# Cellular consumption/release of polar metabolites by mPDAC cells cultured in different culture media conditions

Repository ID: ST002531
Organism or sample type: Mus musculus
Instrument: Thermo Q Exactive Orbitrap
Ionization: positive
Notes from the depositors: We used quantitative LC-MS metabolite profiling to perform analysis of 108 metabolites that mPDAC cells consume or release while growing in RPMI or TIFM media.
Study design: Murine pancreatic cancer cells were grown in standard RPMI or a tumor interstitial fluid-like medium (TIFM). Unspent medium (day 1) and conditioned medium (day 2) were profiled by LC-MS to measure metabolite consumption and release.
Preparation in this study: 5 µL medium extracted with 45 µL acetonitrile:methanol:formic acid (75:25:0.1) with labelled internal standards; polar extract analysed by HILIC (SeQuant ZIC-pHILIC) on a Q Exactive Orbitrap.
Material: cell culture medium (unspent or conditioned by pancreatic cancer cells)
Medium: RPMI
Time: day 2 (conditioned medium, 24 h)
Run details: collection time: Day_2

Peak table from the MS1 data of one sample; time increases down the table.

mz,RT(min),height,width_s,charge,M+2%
82.048,5.50,7.0e4,29,-,-
294.207,5.50,6.9e4,20,-,-
366.374,5.50,6.0e4,19,-,-
138.043,5.50,5.9e4,14,-,-
183.161,5.50,5.6e4,22,-,-
111.056,5.50,5.1e4,11,-,-
130.864,5.50,5.1e4,25,-,-
208.139,5.52,8.8e4,14,-,-
341.047,5.52,8.7e4,20,-,-
281.170,5.52,7.0e4,28,-,-
280.155,5.52,6.3e4,14,-,-
191.090,5.52,6.1e4,18,-,-
312.112,5.54,1.7e5,19,-,-
173.092,5.54,1.5e5,20,-,-
222.113,5.54,8.9e4,17,-,-
553.907,5.54,8.2e4,7,-,-
283.166,5.54,8.0e4,32,-,-
326.197,5.54,5.6e4,30,-,-
315.159,5.54,4.9e4,16,-,-
145.118,5.56,1.7e5,19,-,-
304.212,5.56,1.0e5,19,-,-
166.118,5.56,1.0e5,18,-,-
213.114,5.56,6.7e4,6,-,-
166.114,5.56,6.4e4,13,-,-
183.078,5.56,6.3e4,18,-,-
215.095,5.56,5.7e4,36,-,-
330.203,5.56,5.2e4,36,-,-
261.160,5.56,5.1e4,18,-,-
85.202,5.56,5.0e4,11,-,-
187.058,5.58,1.8e5,16,-,-
237.137,5.58,1.4e5,18,-,-
255.207,5.58,9.4e4,30,-,-
826.717,5.58,8.5e4,17,-,-
125.091,5.58,6.3e4,11,-,-
496.422,5.58,6.2e4,28,-,-
165.076,5.60,4.2e5,16,-,-
128.071,5.60,1.0e5,37,-,-
163.108,5.60,7.3e4,12,-,-
553.863,5.60,6.7e4,6,-,-
224.289,5.60,5.3e4,8,-,-
